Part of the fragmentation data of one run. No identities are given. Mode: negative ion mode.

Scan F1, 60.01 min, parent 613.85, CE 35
pico 302.02 intens. 12 / pico 331.97 intens. 16 / pico 420.25 intens. 21 / pico 531.43 intens. 12 / pico 555.68 intens. 12 /
pico 566.00 intens. 22 / pico 567.76 intens. 37 / pico 570.25 intens. 19 / pico 577.50 intens. 17 / pico 578.26 intens. 18 /
pico 585.73 intens. 18 / pico 595.35 intens. 100 / pico 597.14 intens. 18 / pico 613.90 intens. 11

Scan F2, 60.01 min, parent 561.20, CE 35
pico 429.23 intens. 39 / pico 433.32 intens. 34 / pico 453.19 intens. 27 / pico 465.17 intens. 25 / pico 471.43 intens. 91 /
pico 473.11 intens. 64 / pico 492.95 intens. 75 / pico 514.84 intens. 24 / pico 515.46 intens. 100 / pico 524.96 intens. 67 /
pico 526.34 intens. 32 / pico 527.13 intens. 38 / pico 543.04 intens. 65 / pico 552.16 intens. 47

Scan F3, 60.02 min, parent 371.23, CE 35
pico 269.08 intens. 5 / pico 275.28 intens. 3 / pico 283.32 intens. 3 / pico 303.40 intens. 4 / pico 309.12 intens. 4 /
pico 325.36 intens. 10 / pico 327.27 intens. 12 / pico 328.92 intens. 3 / pico 335.17 intens. 13 / pico 336.11 intens. 9 /
pico 337.17 intens. 4 / pico 353.34 intens. 100 / pico 355.30 intens. 10 / pico 371.41 intens. 4

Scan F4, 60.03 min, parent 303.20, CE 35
pico 259.04 intens. 3 / pico 285.27 intens. 100 / pico 287.30 intens. 4

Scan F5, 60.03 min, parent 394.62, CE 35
pico 166.10 intens. 25 / pico 237.21 intens. 23 / pico 326.08 intens. 33 / pico 327.13 intens. 20 / pico 330.99 intens. 15 /
pico 335.31 intens. 25 / pico 348.18 intens. 68 / pico 349.29 intens. 32 / pico 356.23 intens. 55 / pico 357.98 intens. 100 /
pico 359.14 intens. 29 / pico 376.07 intens. 86 / pico 377.08 intens. 44 / pico 378.35 intens. 15

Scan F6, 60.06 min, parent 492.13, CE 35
pico 396.12 intens. 2 / pico 407.07 intens. 5 / pico 418.92 intens. 4 / pico 423.88 intens. 5 / pico 424.56 intens. 3 /
pico 429.71 intens. 3 / pico 445.43 intens. 31 / pico 446.61 intens. 9 / pico 447.60 intens. 7 / pico 454.20 intens. 40 /
pico 456.16 intens. 100 / pico 457.25 intens. 4 / pico 474.08 intens. 6 / pico 474.79 intens. 9

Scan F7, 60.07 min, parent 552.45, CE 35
pico 201.74 intens. 14 / pico 221.87 intens. 95 / pico 434.25 intens. 15 / pico 441.98 intens. 19 / pico 456.20 intens. 33 /
pico 483.73 intens. 14 / pico 507.84 intens. 12 / pico 509.08 intens. 37 / pico 514.15 intens. 12 / pico 516.10 intens. 100 /
pico 523.90 intens. 16 / pico 532.79 intens. 11 / pico 534.06 intens. 30 / pico 534.99 intens. 44

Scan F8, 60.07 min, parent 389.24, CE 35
pico 253.01 intens. 8 / pico 261.41 intens. 10 / pico 288.82 intens. 16 / pico 293.07 intens. 24 / pico 299.18 intens. 7 /
pico 301.28 intens. 13 / pico 343.36 intens. 15 / pico 345.17 intens. 30 / pico 347.10 intens. 13 / pico 351.08 intens. 28 /
pico 352.34 intens. 21 / pico 353.15 intens. 38 / pico 354.17 intens. 21 / pico 371.27 intens. 100

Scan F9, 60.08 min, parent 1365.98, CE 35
pico 1336.03 intens. 100

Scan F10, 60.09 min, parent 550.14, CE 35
pico 201.74 intens. 40 / pico 219.95 intens. 48 / pico 397.34 intens. 9 / pico 402.22 intens. 13 / pico 413.84 intens. 9 /
pico 454.23 intens. 45 / pico 482.29 intens. 11 / pico 488.17 intens. 9 / pico 503.68 intens. 50 / pico 512.16 intens. 52 /
pico 514.01 intens. 100 / pico 526.69 intens. 19 / pico 532.05 intens. 14 / pico 550.00 intens. 10

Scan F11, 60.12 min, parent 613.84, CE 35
pico 233.19 intens. 15 / pico 429.31 intens. 15 / pico 470.60 intens. 18 / pico 524.82 intens. 33 / pico 539.85 intens. 16 /
pico 543.20 intens. 34 / pico 564.33 intens. 23 / pico 567.33 intens. 100 / pico 568.18 intens. 11 / pico 569.11 intens. 18 /
pico 590.50 intens. 15 / pico 595.20 intens. 59 / pico 596.80 intens. 30 / pico 606.81 intens. 11

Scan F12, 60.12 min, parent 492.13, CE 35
pico 201.15 intens. 3 / pico 345.19 intens. 6 / pico 382.03 intens. 5 / pico 404.23 intens. 6 / pico 406.98 intens. 6 /
pico 430.16 intens. 6 / pico 445.52 intens. 79 / pico 446.60 intens. 9 / pico 447.88 intens. 3 / pico 454.25 intens. 75 /
pico 456.22 intens. 100 / pico 457.29 intens. 7 / pico 469.14 intens. 3 / pico 473.99 intens. 12

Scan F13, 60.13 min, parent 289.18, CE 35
pico 227.14 intens. 3 / pico 245.15 intens. 2 / pico 252.99 intens. 3 / pico 271.29 intens. 100 / pico 273.19 intens. 2

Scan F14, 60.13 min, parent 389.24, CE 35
pico 235.00 intens. 9 / pico 254.96 intens. 14 / pico 271.12 intens. 9 / pico 293.41 intens. 10 / pico 299.25 intens. 14 /
pico 320.86 intens. 9 / pico 343.03 intens. 26 / pico 345.02 intens. 14 / pico 345.84 intens. 8 / pico 347.08 intens. 12 /
pico 351.11 intens. 16 / pico 351.93 intens. 15 / pico 353.31 intens. 75 / pico 371.22 intens. 100

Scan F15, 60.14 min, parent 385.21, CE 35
pico 271.12 intens. 10 / pico 286.05 intens. 4 / pico 305.22 intens. 9 / pico 318.12 intens. 4 / pico 321.42 intens. 4 /
pico 325.10 intens. 11 / pico 329.22 intens. 4 / pico 339.29 intens. 25 / pico 341.29 intens. 8 / pico 341.95 intens. 9 /
pico 349.29 intens. 30 / pico 350.10 intens. 62 / pico 361.94 intens. 4 / pico 367.16 intens. 100

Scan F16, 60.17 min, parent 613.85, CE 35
pico 209.56 intens. 19 / pico 274.94 intens. 31 / pico 333.24 intens. 28 / pico 468.92 intens. 24 / pico 517.27 intens. 30 /
pico 525.89 intens. 51 / pico 545.67 intens. 43 / pico 555.36 intens. 20 / pico 566.72 intens. 73 / pico 568.24 intens. 37 /
pico 577.78 intens. 100 / pico 595.39 intens. 32 / pico 596.19 intens. 38 / pico 605.08 intens. 71

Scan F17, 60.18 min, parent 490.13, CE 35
pico 214.88 intens. 2 / pico 388.12 intens. 3 / pico 400.94 intens. 4 / pico 426.31 intens. 4 / pico 443.72 intens. 3 /
pico 444.84 intens. 7 / pico 452.09 intens. 4 / pico 454.22 intens. 100 / pico 455.34 intens. 4 / pico 472.11 intens. 5 /
pico 472.99 intens. 5

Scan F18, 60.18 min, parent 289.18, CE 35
pico 243.18 intens. 3 / pico 245.07 intens. 3 / pico 271.22 intens. 100 / pico 273.27 intens. 4

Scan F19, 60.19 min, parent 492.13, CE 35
pico 404.38 intens. 6 / pico 407.18 intens. 8 / pico 410.56 intens. 4 / pico 424.23 intens. 5 / pico 434.00 intens. 13 /
pico 445.46 intens. 48 / pico 446.58 intens. 18 / pico 447.50 intens. 5 / pico 448.12 intens. 6 / pico 454.24 intens. 69 /
pico 455.07 intens. 8 / pico 456.28 intens. 100 / pico 457.29 intens. 3 / pico 474.06 intens. 12

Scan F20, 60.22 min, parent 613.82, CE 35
pico 331.38 intens. 15 / pico 397.99 intens. 17 / pico 414.17 intens. 22 / pico 494.08 intens. 17 / pico 538.86 intens. 23 /
pico 541.63 intens. 28 / pico 550.84 intens. 16 / pico 553.43 intens. 30 / pico 567.29 intens. 41 / pico 568.26 intens. 66 /
pico 575.41 intens. 41 / pico 588.93 intens. 18 / pico 589.97 intens. 21 / pico 595.45 intens. 100

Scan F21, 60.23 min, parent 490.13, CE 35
pico 269.10 intens. 3 / pico 299.94 intens. 5 / pico 342.77 intens. 3 / pico 395.45 intens. 3 / pico 443.60 intens. 12 /
pico 444.27 intens. 3 / pico 446.16 intens. 4 / pico 446.93 intens. 3 / pico 449.13 intens. 4 / pico 452.12 intens. 3 /
pico 454.25 intens. 100 / pico 455.34 intens. 8 / pico 472.06 intens. 5 / pico 473.01 intens. 6

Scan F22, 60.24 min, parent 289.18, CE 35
pico 245.00 intens. 2 / pico 271.22 intens. 100 / pico 273.14 intens. 2

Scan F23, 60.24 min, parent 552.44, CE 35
pico 221.93 intens. 26 / pico 390.82 intens. 11 / pico 456.26 intens. 46 / pico 459.54 intens. 9 / pico 483.03 intens. 14 /
pico 498.38 intens. 24 / pico 506.66 intens. 12 / pico 514.28 intens. 19 / pico 516.11 intens. 100 / pico 517.01 intens. 13 /
pico 533.86 intens. 17 / pico 535.11 intens. 9 / pico 543.10 intens. 18 / pico 550.10 intens. 10

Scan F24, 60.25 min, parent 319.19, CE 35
pico 222.97 intens. 4 / pico 228.95 intens. 2 / pico 241.32 intens. 11 / pico 257.27 intens. 19 / pico 273.08 intens. 3 /
pico 275.03 intens. 22 / pico 283.17 intens. 9 / pico 285.24 intens. 3 / pico 290.36 intens. 2 / pico 291.97 intens. 2 /
pico 299.22 intens. 4 / pico 301.25 intens. 100 / pico 302.19 intens. 5 / pico 303.25 intens. 4

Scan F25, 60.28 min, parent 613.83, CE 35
pico 305.90 intens. 47 / pico 439.38 intens. 40 / pico 498.91 intens. 36 / pico 517.89 intens. 43 / pico 519.78 intens. 48 /
pico 538.90 intens. 48 / pico 546.06 intens. 53 / pico 563.40 intens. 100 / pico 567.67 intens. 41 / pico 569.23 intens. 42 /
pico 585.96 intens. 59 / pico 595.68 intens. 32 / pico 596.38 intens. 54 / pico 611.67 intens. 74

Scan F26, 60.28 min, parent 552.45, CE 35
pico 203.92 intens. 12 / pico 221.24 intens. 17 / pico 221.91 intens. 64 / pico 406.42 intens. 15 / pico 456.21 intens. 100 /
pico 505.87 intens. 27 / pico 512.19 intens. 11 / pico 514.10 intens. 72 / pico 515.99 intens. 33 / pico 533.62 intens. 19 /
pico 534.26 intens. 40 / pico 535.12 intens. 22 / pico 538.22 intens. 19 / pico 552.79 intens. 21

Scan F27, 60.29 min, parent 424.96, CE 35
pico 208.23 intens. 18 / pico 337.43 intens. 37 / pico 349.31 intens. 35 / pico 350.15 intens. 26 / pico 357.30 intens. 24 /
pico 378.92 intens. 90 / pico 379.99 intens. 25 / pico 381.10 intens. 75 / pico 388.00 intens. 29 / pico 388.99 intens. 100 /
pico 406.10 intens. 39 / pico 406.96 intens. 69 / pico 409.11 intens. 28 / pico 416.09 intens. 30

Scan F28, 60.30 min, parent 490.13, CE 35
pico 394.19 intens. 2 / pico 443.54 intens. 8 / pico 444.66 intens. 2 / pico 446.31 intens. 2 / pico 452.10 intens. 2 /
pico 454.21 intens. 100 / pico 455.32 intens. 5 / pico 472.16 intens. 3 / pico 481.10 intens. 3

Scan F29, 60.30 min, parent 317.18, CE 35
pico 244.78 intens. 2 / pico 271.01 intens. 2 / pico 272.99 intens. 2 / pico 281.16 intens. 8 / pico 299.26 intens. 100

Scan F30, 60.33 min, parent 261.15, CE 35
pico 243.15 intens. 100 / pico 245.21 intens. 3

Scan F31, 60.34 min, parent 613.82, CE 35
pico 313.24 intens. 49 / pico 345.06 intens. 72 / pico 457.36 intens. 39 / pico 469.57 intens. 45 / pico 518.07 intens. 27 /
pico 529.27 intens. 32 / pico 547.35 intens. 45 / pico 550.97 intens. 35 / pico 554.19 intens. 41 / pico 566.96 intens. 98 /
pico 569.30 intens. 80 / pico 575.47 intens. 29 / pico 576.83 intens. 58 / pico 596.37 intens. 100

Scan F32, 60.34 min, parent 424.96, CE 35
pico 137.17 intens. 27 / pico 198.65 intens. 20 / pico 340.92 intens. 20 / pico 350.86 intens. 21 / pico 357.23 intens. 20 /
pico 365.22 intens. 23 / pico 378.91 intens. 23 / pico 380.22 intens. 21 / pico 382.16 intens. 33 / pico 386.21 intens. 29 /
pico 388.08 intens. 38 / pico 389.20 intens. 60 / pico 406.26 intens. 21 / pico 407.14 intens. 100

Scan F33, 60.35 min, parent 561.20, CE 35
pico 305.08 intens. 32 / pico 399.64 intens. 34 / pico 457.27 intens. 20 / pico 493.24 intens. 50 / pico 499.61 intens. 18 /
pico 514.28 intens. 14 / pico 515.16 intens. 58 / pico 516.70 intens. 16 / pico 523.00 intens. 19 / pico 526.17 intens. 44 /
pico 531.91 intens. 13 / pico 541.35 intens. 17 / pico 542.71 intens. 100 / pico 543.43 intens. 49

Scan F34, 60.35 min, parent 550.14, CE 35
pico 172.87 intens. 9 / pico 201.78 intens. 13 / pico 219.93 intens. 44 / pico 454.20 intens. 69 / pico 456.08 intens. 9 /
pico 457.45 intens. 9 / pico 468.10 intens. 13 / pico 503.56 intens. 28 / pico 505.90 intens. 11 / pico 512.11 intens. 13 /
pico 514.18 intens. 100 / pico 530.06 intens. 11 / pico 531.80 intens. 24 / pico 532.74 intens. 15

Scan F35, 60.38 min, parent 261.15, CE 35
pico 243.14 intens. 100 / pico 245.31 intens. 2

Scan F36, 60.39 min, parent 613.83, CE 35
pico 381.35 intens. 13 / pico 516.68 intens. 29 / pico 517.36 intens. 21 / pico 526.12 intens. 20 / pico 528.79 intens. 11 /
pico 552.62 intens. 14 / pico 567.34 intens. 100 / pico 576.07 intens. 31 / pico 578.14 intens. 58 / pico 591.97 intens. 30 /
pico 594.33 intens. 24 / pico 595.38 intens. 60 / pico 596.04 intens. 33 / pico 604.25 intens. 13

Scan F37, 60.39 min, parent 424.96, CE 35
pico 168.80 intens. 33 / pico 195.30 intens. 27 / pico 297.03 intens. 26 / pico 312.97 intens. 31 / pico 328.28 intens. 28 /
pico 329.27 intens. 43 / pico 377.91 intens. 33 / pico 379.31 intens. 60 / pico 381.30 intens. 51 / pico 386.23 intens. 32 /
pico 389.16 intens. 90 / pico 406.32 intens. 100 / pico 407.36 intens. 31 / pico 425.15 intens. 26

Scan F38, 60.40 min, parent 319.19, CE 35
pico 206.84 intens. 5 / pico 241.19 intens. 2 / pico 247.25 intens. 4 / pico 257.20 intens. 12 / pico 272.86 intens. 9 /
pico 274.91 intens. 14 / pico 275.78 intens. 3 / pico 276.89 intens. 2 / pico 283.26 intens. 12 / pico 301.20 intens. 100

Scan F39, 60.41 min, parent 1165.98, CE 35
pico 1006.11 intens. 100 / pico 1081.14 intens. 12 / pico 1084.62 intens. 18 / pico 1110.61 intens. 4 / pico 1128.87 intens. 10 /
pico 1146.08 intens. 10

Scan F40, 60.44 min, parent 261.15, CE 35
pico 243.14 intens. 100

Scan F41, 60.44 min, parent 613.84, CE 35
pico 268.05 intens. 20 / pico 323.27 intens. 17 / pico 343.78 intens. 16 / pico 437.34 intens. 18 / pico 446.39 intens. 29 /
pico 517.03 intens. 40 / pico 521.35 intens. 15 / pico 567.75 intens. 34 / pico 568.50 intens. 21 / pico 577.39 intens. 54 /
pico 594.88 intens. 58 / pico 595.72 intens. 100 / pico 597.90 intens. 28 / pico 604.64 intens. 81

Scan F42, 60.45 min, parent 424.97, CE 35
pico 301.13 intens. 46 / pico 308.97 intens. 34 / pico 321.10 intens. 34 / pico 345.13 intens. 30 / pico 363.26 intens. 34 /
pico 378.88 intens. 60 / pico 381.19 intens. 93 / pico 384.75 intens. 38 / pico 388.21 intens. 67 / pico 389.13 intens. 33 /
pico 393.33 intens. 30 / pico 407.04 intens. 100 / pico 408.18 intens. 48 / pico 420.40 intens. 62

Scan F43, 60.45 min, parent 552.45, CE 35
pico 203.77 intens. 21 / pico 221.88 intens. 100 / pico 222.95 intens. 18 / pico 257.16 intens. 10 / pico 456.19 intens. 64 /
pico 484.16 intens. 17 / pico 489.62 intens. 36 / pico 506.07 intens. 20 / pico 507.21 intens. 17 / pico 514.19 intens. 45 /
pico 515.86 intens. 61 / pico 533.95 intens. 48 / pico 534.79 intens. 25 / pico 542.95 intens. 23

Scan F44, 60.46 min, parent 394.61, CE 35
pico 326.51 intens. 27 / pico 333.77 intens. 21 / pico 337.28 intens. 30 / pico 337.97 intens. 28 / pico 346.17 intens. 18 /
pico 348.72 intens. 40 / pico 349.93 intens. 34 / pico 351.22 intens. 37 / pico 357.98 intens. 26 / pico 358.58 intens. 45 /
pico 367.56 intens. 30 / pico 376.15 intens. 41 / pico 377.13 intens. 100 / pico 385.83 intens. 26

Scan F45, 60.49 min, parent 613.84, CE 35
pico 504.40 intens. 24 / pico 509.23 intens. 22 / pico 517.20 intens. 24 / pico 525.41 intens. 50 / pico 526.22 intens. 40 /
pico 567.07 intens. 52 / pico 569.81 intens. 19 / pico 572.20 intens. 25 / pico 577.71 intens. 30 / pico 578.41 intens. 100 /
pico 587.28 intens. 63 / pico 595.01 intens. 29 / pico 599.27 intens. 38 / pico 604.55 intens. 88

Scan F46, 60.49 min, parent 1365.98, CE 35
pico 1206.23 intens. 100 / pico 1283.73 intens. 40 / pico 1309.55 intens. 79 / pico 1328.74 intens. 53

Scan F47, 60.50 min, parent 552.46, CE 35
pico 203.89 intens. 30 / pico 221.76 intens. 59 / pico 440.20 intens. 20 / pico 456.30 intens. 43 / pico 483.42 intens. 26 /
pico 484.79 intens. 22 / pico 506.11 intens. 100 / pico 514.30 intens. 19 / pico 516.24 intens. 48 / pico 521.63 intens. 17 /
pico 534.25 intens. 69 / pico 535.10 intens. 17 / pico 537.25 intens. 32 / pico 542.69 intens. 18

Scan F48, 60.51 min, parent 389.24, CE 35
pico 150.99 intens. 8 / pico 228.57 intens. 15 / pico 237.13 intens. 13 / pico 291.35 intens. 14 / pico 293.11 intens. 14 /
pico 299.09 intens. 7 / pico 321.19 intens. 8 / pico 335.54 intens. 16 / pico 343.00 intens. 20 / pico 345.44 intens. 17 /
pico 353.12 intens. 33 / pico 353.99 intens. 7 / pico 371.25 intens. 100 / pico 378.34 intens. 8

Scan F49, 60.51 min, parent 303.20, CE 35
pico 285.21 intens. 100 / pico 287.31 intens. 3

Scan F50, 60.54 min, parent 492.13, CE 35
pico 406.98 intens. 2 / pico 413.87 intens. 2 / pico 433.69 intens. 3 / pico 445.36 intens. 41 / pico 446.29 intens. 12 /
pico 448.41 intens. 5 / pico 454.35 intens. 40 / pico 456.13 intens. 100 / pico 457.33 intens. 9 / pico 473.95 intens. 10 /
pico 477.13 intens. 2

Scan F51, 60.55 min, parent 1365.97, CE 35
pico 1345.64 intens. 100

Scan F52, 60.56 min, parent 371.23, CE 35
pico 131.06 intens. 3 / pico 215.28 intens. 4 / pico 305.83 intens. 3 / pico 309.47 intens. 4 / pico 312.92 intens. 7 /
pico 327.21 intens. 8 / pico 332.87 intens. 3 / pico 335.11 intens. 7 / pico 336.20 intens. 3 / pico 349.38 intens. 5 /
pico 351.10 intens. 3 / pico 353.21 intens. 100 / pico 354.63 intens. 3 / pico 355.27 intens. 6

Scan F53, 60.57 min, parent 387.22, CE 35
pico 190.95 intens. 6 / pico 199.18 intens. 5 / pico 293.57 intens. 5 / pico 297.18 intens. 9 / pico 325.31 intens. 5 /
pico 327.24 intens. 5 / pico 341.22 intens. 18 / pico 343.32 intens. 4 / pico 345.04 intens. 5 / pico 350.12 intens. 20 /
pico 351.20 intens. 29 / pico 352.22 intens. 27 / pico 369.35 intens. 100 / pico 370.11 intens. 16

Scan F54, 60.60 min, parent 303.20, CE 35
pico 257.06 intens. 3 / pico 258.84 intens. 5 / pico 267.23 intens. 3 / pico 273.11 intens. 2 / pico 275.14 intens. 2 /
pico 285.29 intens. 100 / pico 287.10 intens. 6

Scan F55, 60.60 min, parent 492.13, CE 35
pico 219.87 intens. 3 / pico 343.08 intens. 4 / pico 395.20 intens. 3 / pico 443.41 intens. 2 / pico 445.34 intens. 44 /
pico 446.25 intens. 5 / pico 454.17 intens. 17 / pico 455.43 intens. 13 / pico 456.30 intens. 100 / pico 464.83 intens. 3 /
pico 473.45 intens. 7 / pico 474.54 intens. 13 / pico 475.92 intens. 3 / pico 477.34 intens. 4

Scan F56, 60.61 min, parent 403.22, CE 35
pico 222.83 intens. 10 / pico 227.12 intens. 12 / pico 289.25 intens. 17 / pico 291.36 intens. 14 / pico 303.36 intens. 9 /
pico 309.79 intens. 11 / pico 311.45 intens. 12 / pico 314.90 intens. 17 / pico 339.26 intens. 28 / pico 357.18 intens. 100 /
pico 365.21 intens. 17 / pico 375.11 intens. 19 / pico 384.81 intens. 44 / pico 385.44 intens. 15

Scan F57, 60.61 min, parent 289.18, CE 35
pico 244.59 intens. 2 / pico 253.01 intens. 3 / pico 271.26 intens. 100 / pico 273.22 intens. 2

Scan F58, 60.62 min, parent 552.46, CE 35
pico 203.86 intens. 68 / pico 219.94 intens. 20 / pico 221.88 intens. 97 / pico 397.09 intens. 21 / pico 423.98 intens. 32 /
pico 452.83 intens. 20 / pico 454.02 intens. 34 / pico 456.26 intens. 60 / pico 489.17 intens. 20 / pico 505.97 intens. 71 /
pico 506.83 intens. 50 / pico 514.15 intens. 40 / pico 516.11 intens. 100 / pico 534.90 intens. 20

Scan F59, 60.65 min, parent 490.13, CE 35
pico 216.18 intens. 3 / pico 337.90 intens. 2 / pico 392.25 intens. 3 / pico 401.87 intens. 4 / pico 422.06 intens. 2 /
pico 443.24 intens. 10 / pico 444.27 intens. 4 / pico 452.13 intens. 6 / pico 452.85 intens. 3 / pico 454.26 intens. 100 /
pico 469.82 intens. 2 / pico 471.78 intens. 16 / pico 473.04 intens. 4

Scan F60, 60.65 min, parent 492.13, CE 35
pico 344.94 intens. 5 / pico 432.82 intens. 4 / pico 445.29 intens. 43 / pico 446.34 intens. 12 / pico 448.04 intens. 6 /
pico 454.28 intens. 47 / pico 455.54 intens. 29 / pico 456.22 intens. 100 / pico 473.30 intens. 8 / pico 473.97 intens. 10 /
pico 475.36 intens. 8 / pico 477.05 intens. 8 / pico 478.03 intens. 4 / pico 483.15 intens. 7

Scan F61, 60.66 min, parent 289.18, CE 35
pico 245.01 intens. 3 / pico 271.21 intens. 100

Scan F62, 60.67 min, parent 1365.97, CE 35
pico 1321.61 intens. 28 / pico 1343.07 intens. 98 / pico 1346.99 intens. 100

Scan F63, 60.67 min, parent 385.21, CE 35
pico 226.32 intens. 6 / pico 255.47 intens. 5 / pico 295.21 intens. 5 / pico 316.94 intens. 9 / pico 323.43 intens. 7 /
pico 325.17 intens. 12 / pico 327.35 intens. 6 / pico 339.10 intens. 9 / pico 341.00 intens. 14 / pico 349.33 intens. 26 /
pico 350.21 intens. 52 / pico 355.36 intens. 5 / pico 357.38 intens. 6 / pico 367.26 intens. 100

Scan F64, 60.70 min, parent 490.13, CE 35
pico 163.04 intens. 2 / pico 331.05 intens. 2 / pico 344.80 intens. 4 / pico 394.27 intens. 4 / pico 443.47 intens. 6 /
pico 444.26 intens. 2 / pico 446.15 intens. 9 / pico 450.98 intens. 3 / pico 452.29 intens. 11 / pico 454.26 intens. 100 /
pico 455.22 intens. 3 / pico 469.60 intens. 7 / pico 471.98 intens. 15 / pico 481.45 intens. 2

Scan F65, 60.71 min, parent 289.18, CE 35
pico 227.27 intens. 2 / pico 271.20 intens. 100 / pico 273.20 intens. 2

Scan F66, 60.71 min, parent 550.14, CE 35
pico 201.81 intens. 14 / pico 219.79 intens. 66 / pico 323.00 intens. 9 / pico 420.31 intens. 11 / pico 454.21 intens. 83 /
pico 460.14 intens. 18 / pico 476.23 intens. 11 / pico 496.14 intens. 11 / pico 504.39 intens. 16 / pico 505.95 intens. 9 /
pico 512.31 intens. 20 / pico 513.86 intens. 100 / pico 531.90 intens. 45 / pico 540.97 intens. 15

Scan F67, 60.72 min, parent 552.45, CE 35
pico 168.86 intens. 9 / pico 221.91 intens. 55 / pico 393.87 intens. 11 / pico 456.24 intens. 97 / pico 488.93 intens. 17 /
pico 491.02 intens. 16 / pico 505.95 intens. 41 / pico 507.38 intens. 22 / pico 514.47 intens. 35 / pico 516.05 intens. 100 /
pico 534.11 intens. 29 / pico 535.02 intens. 13 / pico 536.96 intens. 15 / pico 543.14 intens. 27

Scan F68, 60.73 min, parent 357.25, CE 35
pico 183.09 intens. 4 / pico 201.06 intens. 4 / pico 261.25 intens. 4 / pico 285.21 intens. 8 / pico 295.09 intens. 4 /
pico 311.00 intens. 16 / pico 312.98 intens. 16 / pico 321.30 intens. 13 / pico 322.31 intens. 5 / pico 339.28 intens. 100 /
pico 340.03 intens. 6 / pico 341.28 intens. 18 / pico 353.51 intens. 3 / pico 355.10 intens. 4

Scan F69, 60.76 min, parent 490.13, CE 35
pico 348.20 intens. 3 / pico 376.55 intens. 3 / pico 394.12 intens. 4 / pico 405.23 intens. 3 / pico 422.93 intens. 3 /
pico 443.32 intens. 12 / pico 444.52 intens. 11 / pico 446.45 intens. 7 / pico 452.26 intens. 3 / pico 454.27 intens. 100 /
pico 455.39 intens. 5 / pico 472.05 intens. 4 / pico 472.94 intens. 7 / pico 480.37 intens. 9

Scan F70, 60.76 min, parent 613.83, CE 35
pico 462.95 intens. 60 / pico 470.39 intens. 24 / pico 481.38 intens. 26 / pico 506.17 intens. 26 / pico 516.82 intens. 21 /
pico 567.95 intens. 27 / pico 568.93 intens. 38 / pico 575.17 intens. 29 / pico 576.81 intens. 35 / pico 578.04 intens. 84 /
pico 583.16 intens. 26 / pico 590.10 intens. 34 / pico 595.85 intens. 100 / pico 596.93 intens. 43

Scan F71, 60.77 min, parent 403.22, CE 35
pico 184.99 intens. 19 / pico 227.10 intens. 11 / pico 267.10 intens. 23 / pico 273.12 intens. 22 / pico 289.14 intens. 9 /
pico 306.93 intens. 14 / pico 339.50 intens. 37 / pico 357.27 intens. 56 / pico 359.07 intens. 29 / pico 368.14 intens. 20 /
pico 383.36 intens. 9 / pico 385.28 intens. 100 / pico 386.27 intens. 9 / pico 389.02 intens. 8

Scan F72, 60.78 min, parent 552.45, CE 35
pico 221.90 intens. 74 / pico 273.16 intens. 15 / pico 438.28 intens. 13 / pico 456.23 intens. 56 / pico 457.07 intens. 25 /
pico 460.08 intens. 14 / pico 490.62 intens. 26 / pico 492.25 intens. 14 / pico 506.55 intens. 46 / pico 509.27 intens. 32 /
pico 514.12 intens. 50 / pico 516.14 intens. 100 / pico 534.05 intens. 92 / pico 535.14 intens. 38

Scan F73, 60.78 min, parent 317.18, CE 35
pico 255.13 intens. 3 / pico 270.96 intens. 3 / pico 273.12 intens. 5 / pico 281.23 intens. 11 / pico 283.28 intens. 2 /
pico 299.30 intens. 100

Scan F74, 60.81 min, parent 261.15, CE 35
pico 243.12 intens. 100 / pico 245.05 intens. 3

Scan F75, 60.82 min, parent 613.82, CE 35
pico 385.97 intens. 40 / pico 500.19 intens. 34 / pico 517.18 intens. 74 / pico 523.30 intens. 46 / pico 538.03 intens. 44 /
pico 567.13 intens. 35 / pico 568.01 intens. 95 / pico 570.13 intens. 100 / pico 575.19 intens. 35 / pico 578.20 intens. 80 /
pico 584.59 intens. 44 / pico 594.97 intens. 31 / pico 595.97 intens. 63 / pico 604.46 intens. 52

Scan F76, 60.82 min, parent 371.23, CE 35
pico 160.77 intens. 4 / pico 255.40 intens. 4 / pico 297.40 intens. 4 / pico 299.23 intens. 8 / pico 302.99 intens. 4 /
pico 304.89 intens. 5 / pico 325.16 intens. 15 / pico 327.33 intens. 7 / pico 329.29 intens. 7 / pico 335.14 intens. 6 /
pico 336.24 intens. 4 / pico 351.93 intens. 4 / pico 353.25 intens. 100 / pico 355.20 intens. 4

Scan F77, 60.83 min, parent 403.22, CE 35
pico 162.86 intens. 12 / pico 171.03 intens. 8 / pico 241.29 intens. 6 / pico 303.26 intens. 6 / pico 307.17 intens. 13 /
pico 339.36 intens. 15 / pico 357.18 intens. 45 / pico 359.22 intens. 12 / pico 366.09 intens. 12 / pico 367.05 intens. 6 /
pico 377.09 intens. 8 / pico 383.30 intens. 13 / pico 385.21 intens. 100 / pico 394.13 intens. 10

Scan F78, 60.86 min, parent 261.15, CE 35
pico 243.15 intens. 100 / pico 245.20 intens. 3

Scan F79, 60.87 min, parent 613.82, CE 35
pico 379.16 intens. 41 / pico 461.00 intens. 57 / pico 517.94 intens. 35 / pico 527.01 intens. 38 / pico 534.24 intens. 41 /
pico 550.81 intens. 35 / pico 553.58 intens. 62 / pico 567.36 intens. 97 / pico 576.29 intens. 36 / pico 577.14 intens. 54 /
pico 578.03 intens. 53 / pico 591.38 intens. 100 / pico 595.29 intens. 37 / pico 595.92 intens. 87

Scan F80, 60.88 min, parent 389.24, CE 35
pico 187.07 intens. 6 / pico 222.81 intens. 6 / pico 289.26 intens. 11 / pico 329.33 intens. 10 / pico 330.35 intens. 8 /
pico 343.11 intens. 33 / pico 345.20 intens. 13 / pico 346.18 intens. 6 / pico 351.45 intens. 13 / pico 352.39 intens. 33 /
pico 353.22 intens. 18 / pico 371.21 intens. 100 / pico 373.33 intens. 12 / pico 374.18 intens. 10

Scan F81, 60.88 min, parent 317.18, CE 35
pico 255.29 intens. 3 / pico 271.12 intens. 2 / pico 273.14 intens. 3 / pico 281.25 intens. 15 / pico 283.33 intens. 2 /
pico 299.22 intens. 100

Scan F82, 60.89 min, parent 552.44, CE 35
pico 203.85 intens. 14 / pico 221.83 intens. 22 / pico 257.05 intens. 11 / pico 454.18 intens. 26 / pico 456.31 intens. 100 /
pico 466.78 intens. 20 / pico 473.51 intens. 10 / pico 505.95 intens. 24 / pico 514.19 intens. 24 / pico 516.09 intens. 28 /
pico 517.29 intens. 10 / pico 534.08 intens. 43 / pico 535.24 intens. 9 / pico 543.00 intens. 56

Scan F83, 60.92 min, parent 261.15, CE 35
pico 243.14 intens. 100 / pico 245.27 intens. 3

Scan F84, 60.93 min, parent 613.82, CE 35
pico 330.84 intens. 13 / pico 340.12 intens. 27 / pico 405.64 intens. 29 / pico 503.39 intens. 31 / pico 511.57 intens. 28 /
pico 523.87 intens. 41 / pico 525.95 intens. 25 / pico 541.09 intens. 15 / pico 552.76 intens. 41 / pico 567.23 intens. 49 /
pico 570.78 intens. 14 / pico 577.86 intens. 24 / pico 582.82 intens. 14 / pico 595.71 intens. 100

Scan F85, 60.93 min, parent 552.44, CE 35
pico 220.13 intens. 24 / pico 221.95 intens. 79 / pico 222.84 intens. 32 / pico 455.27 intens. 17 / pico 456.19 intens. 78 /
pico 478.87 intens. 19 / pico 497.67 intens. 19 / pico 514.38 intens. 44 / pico 516.12 intens. 100 / pico 529.26 intens. 19 /
pico 532.26 intens. 22 / pico 534.17 intens. 61 / pico 535.16 intens. 27 / pico 537.13 intens. 17

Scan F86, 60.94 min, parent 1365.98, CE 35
pico 1022.86 intens. 18 / pico 1206.23 intens. 100

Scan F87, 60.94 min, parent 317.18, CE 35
pico 255.40 intens. 8 / pico 271.09 intens. 3 / pico 273.08 intens. 3 / pico 274.00 intens. 2 / pico 281.28 intens. 12 /
pico 283.28 intens. 2 / pico 299.21 intens. 100

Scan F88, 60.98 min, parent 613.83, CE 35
pico 311.09 intens. 14 / pico 383.27 intens. 20 / pico 524.31 intens. 37 / pico 525.39 intens. 47 / pico 544.90 intens. 18 /
pico 545.71 intens. 43 / pico 568.03 intens. 47 / pico 569.54 intens. 39 / pico 576.37 intens. 17 / pico 577.15 intens. 15 /
pico 591.00 intens. 88 / pico 593.42 intens. 55 / pico 595.31 intens. 100 / pico 596.20 intens. 49

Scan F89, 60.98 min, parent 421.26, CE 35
pico 207.14 intens. 15 / pico 219.55 intens. 21 / pico 278.69 intens. 14 / pico 325.32 intens. 39 / pico 339.47 intens. 19 /
pico 357.22 intens. 30 / pico 362.83 intens. 39 / pico 367.08 intens. 19 / pico 375.10 intens. 89 / pico 375.94 intens. 18 /
pico 377.34 intens. 76 / pico 385.34 intens. 45 / pico 386.31 intens. 51 / pico 402.94 intens. 100

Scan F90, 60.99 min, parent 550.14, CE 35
pico 201.76 intens. 21 / pico 219.87 intens. 43 / pico 394.23 intens. 9 / pico 407.54 intens. 10 / pico 452.09 intens. 11 /
pico 454.29 intens. 100 / pico 487.43 intens. 14 / pico 496.32 intens. 13 / pico 504.08 intens. 23 / pico 512.14 intens. 25 /
pico 513.10 intens. 13 / pico 514.05 intens. 39 / pico 531.54 intens. 25 / pico 540.79 intens. 13

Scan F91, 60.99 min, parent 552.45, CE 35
pico 204.00 intens. 49 / pico 219.83 intens. 31 / pico 221.84 intens. 100 / pico 281.94 intens. 38 / pico 415.61 intens. 25 /
pico 456.36 intens. 72 / pico 464.29 intens. 30 / pico 471.87 intens. 29 / pico 505.81 intens. 44 / pico 514.24 intens. 57 /
pico 515.87 intens. 69 / pico 532.11 intens. 34 / pico 534.26 intens. 31 / pico 534.92 intens. 85

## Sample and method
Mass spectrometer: LTQ-FT (Thermo Fisher Scientific)
Run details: blank or medium control
Dataset: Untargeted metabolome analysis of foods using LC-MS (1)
